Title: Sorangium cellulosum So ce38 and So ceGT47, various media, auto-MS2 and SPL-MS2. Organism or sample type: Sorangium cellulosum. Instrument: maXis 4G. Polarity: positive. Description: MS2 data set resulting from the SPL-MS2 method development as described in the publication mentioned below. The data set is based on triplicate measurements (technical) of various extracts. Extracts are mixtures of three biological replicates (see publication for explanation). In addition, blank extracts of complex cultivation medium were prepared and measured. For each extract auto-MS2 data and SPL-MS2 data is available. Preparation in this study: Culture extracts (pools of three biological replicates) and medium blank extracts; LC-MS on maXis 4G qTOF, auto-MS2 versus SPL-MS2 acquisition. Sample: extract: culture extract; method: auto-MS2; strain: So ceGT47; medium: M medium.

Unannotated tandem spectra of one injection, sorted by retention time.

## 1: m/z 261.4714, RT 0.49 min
vs, > 70 %	243.065
s, 30–70 %	231.029
m, 10–30 %	213.020, 232.030, 233.023, 239.106, 241.050, 244.066, 245.063
w, ≤ 10 %	201.018

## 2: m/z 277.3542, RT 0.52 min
vs, > 70 %	261.076
s, 30–70 %	239.106

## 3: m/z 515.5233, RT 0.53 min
vs, > 70 %	277.062
m, 10–30 %	239.107, 278.065, 279.059
w, ≤ 10 %	240.109, 241.103, 261.089, 262.127, 280.064

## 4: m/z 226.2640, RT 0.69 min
vs, > 70 %	209.129
m, 10–30 %	181.135
w, ≤ 10 %	154.074, 210.131

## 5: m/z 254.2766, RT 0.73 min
vs, > 70 %	195.113
m, 10–30 %	167.119, 194.128, 196.116
w, ≤ 10 %	220.108, 237.133

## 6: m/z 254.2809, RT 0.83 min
vs, > 70 %	195.113
m, 10–30 %	196.116
w, ≤ 10 %	167.117, 194.129, 237.133

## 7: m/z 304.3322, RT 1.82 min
vs, > 70 %	245.128
m, 10–30 %	200.107, 217.135, 246.132, 287.151
w, ≤ 10 %	172.114, 175.087, 218.137, 244.145, 252.840

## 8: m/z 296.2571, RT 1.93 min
vs, > 70 %	164.094
w, ≤ 10 %	165.094

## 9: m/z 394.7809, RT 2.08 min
vs, > 70 %	185.165
s, 30–70 %	198.124, 226.117, 240.135, 286.189, 303.212, 327.129, 345.138, 355.161, 379.694

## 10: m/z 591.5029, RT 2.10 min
vs, > 70 %	485.258
s, 30–70 %	485.760
m, 10–30 %	436.733, 437.232, 486.262
w, ≤ 10 %	409.162, 419.216, 428.220, 437.732, 486.761

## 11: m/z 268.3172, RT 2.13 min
vs, > 70 %	209.128
m, 10–30 %	210.133, 226.155
w, ≤ 10 %	181.134

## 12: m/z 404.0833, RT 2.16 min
vs, > 70 %	226.118, 402.209
s, 30–70 %	185.164, 198.124, 258.108, 327.128, 393.697
m, 10–30 %	175.119, 227.122, 355.163

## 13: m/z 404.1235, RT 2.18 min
vs, > 70 %	226.119
s, 30–70 %	185.164, 198.124, 304.174, 314.195, 331.219, 355.162, 393.696, 394.893, 402.209

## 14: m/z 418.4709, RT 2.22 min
vs, > 70 %	403.894
s, 30–70 %	185.165, 198.124, 226.119, 337.215, 404.228
m, 10–30 %	216.097, 258.108, 355.159, 374.252

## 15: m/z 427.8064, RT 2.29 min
vs, > 70 %	226.117, 318.172, 356.856, 418.239
s, 30–70 %	185.164, 230.112, 355.160, 357.191, 369.868, 402.209

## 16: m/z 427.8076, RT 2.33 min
vs, > 70 %	185.166, 226.117, 309.181, 402.210
s, 30–70 %	213.161, 356.857, 357.193, 373.701, 375.863, 404.229

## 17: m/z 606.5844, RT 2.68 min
vs, > 70 %	557.307
s, 30–70 %	557.809
m, 10–30 %	405.728, 405.979, 416.880, 474.242, 522.286, 524.193, 548.305, 562.254

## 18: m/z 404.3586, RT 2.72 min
vs, > 70 %	213.016
m, 10–30 %	347.698, 351.203
w, ≤ 10 %	214.022, 260.177, 313.179, 323.195, 333.222, 371.227, 400.208

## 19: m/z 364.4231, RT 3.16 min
vs, > 70 %	253.166
s, 30–70 %	270.192
m, 10–30 %	187.108, 211.155, 254.169, 341.266
w, ≤ 10 %	185.103, 201.124, 271.195, 352.235

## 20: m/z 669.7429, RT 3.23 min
vs, > 70 %	358.172
m, 10–30 %	226.119, 359.175, 457.240
w, ≤ 10 %	198.124, 213.160, 243.108, 244.093, 261.119, 341.145

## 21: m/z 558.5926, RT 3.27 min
vs, > 70 %	497.281
s, 30–70 %	265.118, 293.113, 480.256, 498.284
m, 10–30 %	357.178, 364.148, 383.204, 421.170, 437.251

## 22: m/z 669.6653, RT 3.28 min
vs, > 70 %	358.172
m, 10–30 %	213.160, 226.118, 359.174, 457.239
w, ≤ 10 %	227.065, 227.121, 261.120, 341.144, 497.282

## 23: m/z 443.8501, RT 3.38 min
vs, > 70 %	436.733
s, 30–70 %	233.165, 261.160, 354.856, 355.189, 437.232
m, 10–30 %	226.118, 234.168, 239.150, 437.735

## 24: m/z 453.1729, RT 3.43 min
vs, > 70 %	450.735
s, 30–70 %	233.165, 451.237
m, 10–30 %	234.170, 261.161, 402.208, 442.221, 442.722
w, ≤ 10 %	175.119, 393.699

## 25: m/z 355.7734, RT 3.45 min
vs, > 70 %	329.193
s, 30–70 %	226.118, 312.167
m, 10–30 %	169.134, 175.120, 197.129, 209.093, 243.145, 330.195, 340.858

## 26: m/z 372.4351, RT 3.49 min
vs, > 70 %	244.165
s, 30–70 %	331.197
m, 10–30 %	187.108, 201.122, 226.155, 245.170, 300.191
w, ≤ 10 %	159.112, 173.129, 185.164

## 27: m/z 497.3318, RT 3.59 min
vs, > 70 %	253.166, 270.192
s, 30–70 %	182.081, 283.129, 341.266, 369.260, 397.729
m, 10–30 %	185.093, 347.205, 479.260

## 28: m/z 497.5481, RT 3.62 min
vs, > 70 %	253.166, 441.950
s, 30–70 %	182.081, 270.193, 283.129, 341.265, 369.260, 442.284
m, 10–30 %	315.166, 479.261

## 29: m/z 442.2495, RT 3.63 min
vs, > 70 %	185.165, 213.160, 216.135
s, 30–70 %	211.144, 243.145, 310.212, 370.244, 419.778
m, 10–30 %	183.150, 199.143

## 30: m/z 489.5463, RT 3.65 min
vs, > 70 %	253.166
s, 30–70 %	182.081, 270.192, 283.128, 341.266, 369.260
m, 10–30 %	352.233, 375.735, 389.731, 441.950

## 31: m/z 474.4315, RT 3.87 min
vs, > 70 %	283.060
m, 10–30 %	242.149, 296.172, 354.177, 371.202, 408.721, 409.213, 439.264, 467.260, 469.257

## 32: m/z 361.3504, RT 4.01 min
vs, > 70 %	251.069
m, 10–30 %	223.075, 252.074, 333.183
w, ≤ 10 %	182.153, 193.064, 195.080, 274.108, 277.086, 334.183

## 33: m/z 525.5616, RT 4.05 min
vs, > 70 %	303.164, 389.192
s, 30–70 %	245.129, 292.141, 317.161, 361.196, 366.696
m, 10–30 %	264.146, 426.223, 463.254

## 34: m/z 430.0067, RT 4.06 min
vs, > 70 %	253.166
s, 30–70 %	270.193, 426.282
m, 10–30 %	221.097, 254.168, 318.151, 341.267, 352.234, 369.260
w, ≤ 10 %	398.289

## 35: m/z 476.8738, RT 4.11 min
vs, > 70 %	217.138
s, 30–70 %	169.134, 185.129, 197.128, 226.118, 233.151, 245.132, 294.156, 437.747, 467.742

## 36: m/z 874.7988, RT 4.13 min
vs, > 70 %	314.207, 542.317, 656.359
s, 30–70 %	296.196, 395.265, 413.275, 462.218, 543.320, 599.336, 769.442

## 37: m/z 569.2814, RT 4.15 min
vs, > 70 %	476.740
s, 30–70 %	257.125, 356.145, 477.241
m, 10–30 %	199.108, 227.103, 385.181, 455.213, 467.735, 477.741

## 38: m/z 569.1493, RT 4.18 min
vs, > 70 %	476.739
s, 30–70 %	356.145, 477.241
m, 10–30 %	227.103, 257.123, 385.180, 455.214, 467.736, 477.742, 496.282

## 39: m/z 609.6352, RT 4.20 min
vs, > 70 %	443.734
s, 30–70 %	444.234
m, 10–30 %	185.128, 444.738, 512.244, 517.267, 517.769
w, ≤ 10 %	276.155, 313.148, 441.207

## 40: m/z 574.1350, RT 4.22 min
vs, > 70 %	308.172, 358.172, 379.208
s, 30–70 %	212.103, 261.119, 341.144
m, 10–30 %	351.211, 359.175, 380.211, 476.261

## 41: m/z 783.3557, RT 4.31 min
vs, > 70 %	358.171
m, 10–30 %	226.119, 227.176, 242.150, 326.242, 359.174
w, ≤ 10 %	283.128, 341.144, 457.239, 764.888

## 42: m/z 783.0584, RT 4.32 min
vs, > 70 %	358.172
m, 10–30 %	226.119, 227.175, 326.243, 359.174
w, ≤ 10 %	327.247, 341.145, 360.176, 425.312, 457.238

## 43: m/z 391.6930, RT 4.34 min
vs, > 70 %	227.175
s, 30–70 %	199.181
m, 10–30 %	226.118, 227.066, 243.108, 244.092, 324.118, 326.243, 341.145, 358.172

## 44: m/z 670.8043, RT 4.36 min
vs, > 70 %	274.140, 298.212
s, 30–70 %	227.176
m, 10–30 %	275.143, 299.215, 369.285, 397.280
w, ≤ 10 %	199.181, 628.659, 628.990

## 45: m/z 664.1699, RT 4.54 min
vs, > 70 %	607.296, 607.796
s, 30–70 %	199.108, 227.102, 356.145, 518.235, 524.275, 608.297
m, 10–30 %	467.734, 598.785

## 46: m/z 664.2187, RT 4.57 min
vs, > 70 %	607.294
s, 30–70 %	356.145, 607.795, 608.298
m, 10–30 %	227.102, 455.213, 467.735, 518.236, 568.295, 598.290

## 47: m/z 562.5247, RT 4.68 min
vs, > 70 %	187.108
s, 30–70 %	229.118, 334.175
m, 10–30 %	188.112, 201.122, 217.135, 330.182, 376.188
w, ≤ 10 %	235.111, 335.177

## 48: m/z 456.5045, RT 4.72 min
vs, > 70 %	292.679
s, 30–70 %	187.145, 197.128, 215.139, 286.150, 293.182, 359.238, 438.281
m, 10–30 %	303.178, 416.261

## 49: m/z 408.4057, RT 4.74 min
vs, > 70 %	243.134
s, 30–70 %	166.087, 279.170
m, 10–30 %	197.129, 198.113, 225.124, 244.137, 280.173, 345.181, 391.183

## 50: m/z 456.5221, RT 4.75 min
vs, > 70 %	187.145, 286.150, 292.679, 295.059
s, 30–70 %	197.129, 293.180, 416.261
m, 10–30 %	169.097, 215.138, 438.283

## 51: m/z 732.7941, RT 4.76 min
vs, > 70 %	569.776, 570.276
s, 30–70 %	213.160, 626.319, 626.819
m, 10–30 %	185.166, 325.187, 561.264, 570.777, 627.316

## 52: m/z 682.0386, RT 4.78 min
vs, > 70 %	199.182
s, 30–70 %	227.176, 344.189, 411.247, 511.766, 542.289, 579.295, 638.652, 643.813, 644.313

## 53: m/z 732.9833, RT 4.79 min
vs, > 70 %	570.270
s, 30–70 %	213.160, 570.771, 626.812, 627.314
m, 10–30 %	326.244, 569.777, 571.271, 626.320, 627.812

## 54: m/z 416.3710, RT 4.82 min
vs, > 70 %	278.138
s, 30–70 %	205.086, 215.106, 261.112, 274.106, 296.148
m, 10–30 %	194.119, 243.102, 279.123, 279.141

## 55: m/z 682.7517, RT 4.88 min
vs, > 70 %	299.171
s, 30–70 %	228.134
m, 10–30 %	300.173, 356.145, 384.258, 412.255, 455.212, 476.739, 525.627, 547.980

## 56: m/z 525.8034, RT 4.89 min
vs, > 70 %	185.128, 311.172
s, 30–70 %	169.134, 197.129, 209.092, 226.119, 243.145, 253.118, 294.155, 426.893

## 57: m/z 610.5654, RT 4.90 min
vs, > 70 %	249.159
s, 30–70 %	223.106, 277.154, 392.182
m, 10–30 %	227.102, 242.148, 250.164, 278.158, 484.286, 499.260

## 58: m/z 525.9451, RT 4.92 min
vs, > 70 %	185.128, 197.128, 227.103, 243.145, 294.156, 374.171, 417.223
s, 30–70 %	169.134, 226.118, 311.173

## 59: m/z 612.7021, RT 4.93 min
vs, > 70 %	249.160
s, 30–70 %	223.107, 277.154
m, 10–30 %	242.150, 250.163, 371.203, 417.727, 482.235, 578.327, 595.318

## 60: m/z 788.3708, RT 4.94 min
vs, > 70 %	639.332
s, 30–70 %	639.835
m, 10–30 %	243.145, 316.184, 417.225, 513.278, 640.340, 695.870, 696.377, 786.412

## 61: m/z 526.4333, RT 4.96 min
vs, > 70 %	227.103, 374.170, 417.223
s, 30–70 %	191.118, 347.191, 417.725
m, 10–30 %	199.108, 277.118, 372.699, 487.254

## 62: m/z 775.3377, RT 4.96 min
vs, > 70 %	213.160, 312.227
s, 30–70 %	562.768, 563.268, 619.310
m, 10–30 %	185.166, 313.231, 425.311, 563.769, 619.811

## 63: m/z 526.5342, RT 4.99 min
vs, > 70 %	227.103, 417.222
s, 30–70 %	347.192, 374.171, 417.724
m, 10–30 %	191.118, 199.109, 249.124, 460.274, 487.254

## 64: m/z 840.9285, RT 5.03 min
vs, > 70 %	444.245
s, 30–70 %	298.213
m, 10–30 %	355.197, 397.280, 445.247
w, ≤ 10 %	227.175, 299.216, 369.286, 543.312, 751.470

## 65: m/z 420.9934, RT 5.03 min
vs, > 70 %	227.175, 298.212
s, 30–70 %	199.181, 238.119, 256.129
m, 10–30 %	228.179, 299.215, 327.202, 355.196, 397.280

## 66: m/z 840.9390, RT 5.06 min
vs, > 70 %	444.244
s, 30–70 %	298.212
m, 10–30 %	227.176, 355.197, 397.279, 445.247
w, ≤ 10 %	327.202, 369.285, 543.311, 751.469

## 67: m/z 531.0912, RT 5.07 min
vs, > 70 %	421.704
s, 30–70 %	227.111, 422.206
m, 10–30 %	191.118, 199.107, 219.114, 356.157, 374.169, 444.244, 469.239

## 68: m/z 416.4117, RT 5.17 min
vs, > 70 %	274.107, 278.138
s, 30–70 %	215.107, 243.101, 261.112, 296.149
m, 10–30 %	194.118, 275.110, 279.142, 292.118

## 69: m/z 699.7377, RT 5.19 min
vs, > 70 %	607.295, 607.796
m, 10–30 %	227.103, 356.145, 455.213, 467.734, 518.234, 536.273, 598.786, 608.299

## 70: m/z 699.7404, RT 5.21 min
vs, > 70 %	607.294
s, 30–70 %	320.113, 607.795
m, 10–30 %	199.108, 227.102, 356.144, 536.273, 598.784, 608.297
w, ≤ 10 %	455.212

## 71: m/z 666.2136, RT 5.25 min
vs, > 70 %	500.276
s, 30–70 %	500.777, 573.809, 574.311
m, 10–30 %	185.128, 332.199, 441.209, 501.278, 512.245, 611.311

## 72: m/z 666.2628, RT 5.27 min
vs, > 70 %	500.276
s, 30–70 %	500.777, 573.808, 574.313
m, 10–30 %	512.243, 552.313, 552.811, 558.289, 558.542, 558.793

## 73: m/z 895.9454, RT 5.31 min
vs, > 70 %	277.155, 592.296
s, 30–70 %	249.160, 316.150, 390.237, 429.233, 705.378
m, 10–30 %	593.299, 706.383, 806.428

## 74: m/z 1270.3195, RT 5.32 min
vs, > 70 %	439.356
s, 30–70 %	421.345, 440.359, 457.366
m, 10–30 %	295.102, 321.081, 422.349, 458.369, 615.386, 633.396

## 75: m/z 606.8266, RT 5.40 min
vs, > 70 %	382.189
s, 30–70 %	392.216, 495.272
m, 10–30 %	183.149, 211.144, 251.150, 295.165, 383.193, 402.213, 496.276

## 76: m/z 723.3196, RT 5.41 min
vs, > 70 %	444.245
s, 30–70 %	355.196, 445.247
m, 10–30 %	238.119, 256.129, 327.202, 426.233, 451.740, 605.267, 628.835

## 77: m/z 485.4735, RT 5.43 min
vs, > 70 %	428.737
s, 30–70 %	199.108, 227.103, 345.223, 429.238, 444.290
m, 10–30 %	239.149, 288.133, 316.129, 328.198

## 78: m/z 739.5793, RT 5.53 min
vs, > 70 %	412.254
s, 30–70 %	199.181, 227.175, 299.171, 341.218, 356.145, 455.212
m, 10–30 %	257.124, 476.739, 525.337

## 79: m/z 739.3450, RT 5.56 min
vs, > 70 %	412.255
s, 30–70 %	299.171, 341.217, 455.213
m, 10–30 %	199.181, 227.175, 356.145, 385.182, 413.257, 476.740

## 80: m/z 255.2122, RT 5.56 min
vs, > 70 %	199.075, 227.070
s, 30–70 %	237.054
m, 10–30 %	181.065, 200.079, 228.073
w, ≤ 10 %	171.080, 182.070, 209.061, 238.058

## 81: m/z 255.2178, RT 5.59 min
vs, > 70 %	199.075
s, 30–70 %	227.070, 237.054
m, 10–30 %	181.065, 200.078
w, ≤ 10 %	171.081, 182.069, 209.060, 228.074, 238.058

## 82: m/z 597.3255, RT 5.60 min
vs, > 70 %	255.065
m, 10–30 %	187.144, 215.139, 256.069, 286.176, 399.260, 430.745
w, ≤ 10 %	227.070, 253.117, 439.262

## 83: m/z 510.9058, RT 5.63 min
vs, > 70 %	255.065
m, 10–30 %	256.069
w, ≤ 10 %	197.128, 199.180, 201.138, 247.109, 257.129, 276.154, 310.212, 344.158

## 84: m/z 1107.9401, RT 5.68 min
vs, > 70 %	439.356
s, 30–70 %	421.346, 440.359, 457.366
m, 10–30 %	259.081, 381.314, 422.349, 458.369, 571.397, 615.388

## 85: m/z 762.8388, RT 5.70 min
vs, > 70 %	387.223
m, 10–30 %	229.119, 282.181, 376.185, 388.225, 473.237, 534.290, 544.274, 657.359, 658.361

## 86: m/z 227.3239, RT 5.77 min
vs, > 70 %	199.181
s, 30–70 %	154.160
m, 10–30 %	184.121
w, ≤ 10 %	155.164, 168.138, 171.113, 182.154, 185.126, 200.184

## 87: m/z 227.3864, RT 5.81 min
vs, > 70 %	199.181
s, 30–70 %	154.160
m, 10–30 %	184.121, 200.184
w, ≤ 10 %	155.163, 168.138, 170.107, 171.113, 182.154, 185.127

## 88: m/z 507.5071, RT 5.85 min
vs, > 70 %	217.133, 245.128
s, 30–70 %	263.138
m, 10–30 %	218.137, 246.131, 360.192, 392.194
w, ≤ 10 %	264.141, 361.194, 393.198

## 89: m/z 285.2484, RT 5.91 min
vs, > 70 %	270.052
s, 30–70 %	242.057
m, 10–30 %	225.054, 229.086, 271.056
w, ≤ 10 %	197.059, 213.053, 214.061, 230.091, 257.079

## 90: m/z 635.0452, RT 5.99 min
vs, > 70 %	215.139, 286.176
s, 30–70 %	199.181, 287.180, 310.213, 311.170
m, 10–30 %	187.144, 227.175, 399.259, 630.828

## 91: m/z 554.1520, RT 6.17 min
vs, > 70 %	227.114
s, 30–70 %	221.128, 243.134, 249.123, 356.155
m, 10–30 %	215.139, 231.112, 267.108, 390.201, 469.239

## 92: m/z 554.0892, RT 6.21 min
vs, > 70 %	221.129, 227.114, 249.124
s, 30–70 %	215.138, 231.112, 243.133, 356.156
m, 10–30 %	267.109, 277.118, 390.201

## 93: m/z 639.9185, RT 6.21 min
vs, > 70 %	258.145, 379.736, 560.314
s, 30–70 %	187.144, 510.779, 560.819, 609.848, 610.352
m, 10–30 %	215.139, 380.238

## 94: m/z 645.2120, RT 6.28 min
vs, > 70 %	247.144, 360.228
s, 30–70 %	244.129, 473.312
m, 10–30 %	219.149, 227.175, 326.243, 361.230, 445.316, 573.248

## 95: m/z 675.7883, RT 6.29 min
vs, > 70 %	300.192
m, 10–30 %	229.119, 301.194, 447.259
w, ≤ 10 %	169.097, 360.227, 376.187, 448.261, 473.237, 473.309

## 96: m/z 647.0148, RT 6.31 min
vs, > 70 %	247.144, 360.227
s, 30–70 %	219.149, 473.310
m, 10–30 %	244.129, 248.147, 326.244, 361.231, 445.316, 474.316

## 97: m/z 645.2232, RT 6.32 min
vs, > 70 %	247.144, 360.227
s, 30–70 %	473.313
m, 10–30 %	213.159, 219.150, 227.176, 244.129, 326.243, 361.231, 573.249

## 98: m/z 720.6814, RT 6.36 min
vs, > 70 %	316.165, 429.249
s, 30–70 %	245.128, 282.180
m, 10–30 %	292.129, 317.166, 369.211, 401.254, 516.280, 573.298

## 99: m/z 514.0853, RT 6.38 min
vs, > 70 %	188.071, 205.097, 227.175, 298.212
s, 30–70 %	199.180, 256.129, 276.134, 327.202, 355.197, 426.234

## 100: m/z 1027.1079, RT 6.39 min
vs, > 70 %	630.325
s, 30–70 %	631.327
m, 10–30 %	298.212, 355.198, 397.280, 426.234, 751.470, 822.508
w, ≤ 10 %	652.402, 752.472

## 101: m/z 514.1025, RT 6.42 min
vs, > 70 %	227.175, 298.212
s, 30–70 %	188.070, 199.181, 205.098, 238.118, 256.129, 276.133, 327.202, 355.197

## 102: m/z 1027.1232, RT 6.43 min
vs, > 70 %	630.323
s, 30–70 %	298.212, 631.326
m, 10–30 %	355.197, 397.280, 426.233, 652.401, 751.470, 822.505
w, ≤ 10 %	752.474

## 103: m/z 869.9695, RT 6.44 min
vs, > 70 %	412.255
s, 30–70 %	299.171, 341.217
m, 10–30 %	227.175, 413.259, 497.343, 518.233, 525.337, 526.340, 607.294

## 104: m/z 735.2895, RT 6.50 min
vs, > 70 %	376.222
s, 30–70 %	245.128, 263.139, 358.211, 475.290, 604.331
m, 10–30 %	235.142, 359.216, 377.225, 447.293

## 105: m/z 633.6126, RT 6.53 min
vs, > 70 %	316.165
s, 30–70 %	217.134, 245.128, 282.181, 318.180, 401.253, 429.249, 486.270
m, 10–30 %	205.097, 317.168

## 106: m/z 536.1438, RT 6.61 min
vs, > 70 %	391.197
s, 30–70 %	211.144, 226.118, 268.165, 276.134, 277.119, 367.233, 374.170, 393.248
m, 10–30 %	294.143

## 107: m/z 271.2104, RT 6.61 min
vs, > 70 %	215.071, 243.065
s, 30–70 %	253.049
m, 10–30 %	153.019, 197.060, 216.074, 244.068
w, ≤ 10 %	225.053, 242.056, 254.053

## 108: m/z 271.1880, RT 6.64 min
vs, > 70 %	215.070, 243.064
s, 30–70 %	253.049
m, 10–30 %	153.019, 197.060, 216.073, 225.054, 244.068
w, ≤ 10 %	169.065, 227.069

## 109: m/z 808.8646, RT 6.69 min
vs, > 70 %	279.133
s, 30–70 %	629.328
m, 10–30 %	280.137, 351.201, 630.333
w, ≤ 10 %	227.176, 323.209, 416.140, 761.346, 775.364

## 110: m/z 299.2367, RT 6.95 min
vs, > 70 %	283.060
s, 30–70 %	243.103, 255.065, 284.067
m, 10–30 %	199.075, 238.062, 240.079, 254.057, 256.071, 271.096

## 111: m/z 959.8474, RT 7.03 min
vs, > 70 %	439.356, 457.367
s, 30–70 %	421.346
m, 10–30 %	233.190, 381.316, 422.349, 440.359, 458.367, 615.386
w, ≤ 10 %	597.377

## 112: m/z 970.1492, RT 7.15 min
vs, > 70 %	935.478
s, 30–70 %	727.639, 727.888, 782.091, 908.478, 934.977, 935.987, 963.841, 964.510
m, 10–30 %	627.315

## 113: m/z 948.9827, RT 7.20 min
vs, > 70 %	573.300, 657.359
s, 30–70 %	282.181, 544.275, 574.304, 720.370, 744.391
m, 10–30 %	369.212, 376.185, 473.237

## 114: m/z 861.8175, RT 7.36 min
vs, > 70 %	486.269
s, 30–70 %	282.181, 487.273, 544.276, 657.359
m, 10–30 %	318.180, 376.185, 629.364, 633.336, 658.362

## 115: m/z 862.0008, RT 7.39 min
vs, > 70 %	486.270, 544.274
s, 30–70 %	282.181, 487.273, 657.358, 658.359
m, 10–30 %	316.164, 376.185, 473.239, 516.283

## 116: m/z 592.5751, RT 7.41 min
vs, > 70 %	226.119
s, 30–70 %	268.166, 279.170, 504.280
m, 10–30 %	211.144, 373.186, 393.247, 452.321, 505.284, 563.354

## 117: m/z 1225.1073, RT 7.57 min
vs, > 70 %	1221.996
s, 30–70 %	1222.997
m, 10–30 %	385.242
w, ≤ 10 %	296.196, 386.242, 397.281, 822.510, 1170.583

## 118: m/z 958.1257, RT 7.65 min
vs, > 70 %	437.340, 455.351
s, 30–70 %	438.344
m, 10–30 %	419.330, 439.352, 456.354, 613.371
w, ≤ 10 %	261.185, 420.331, 473.361
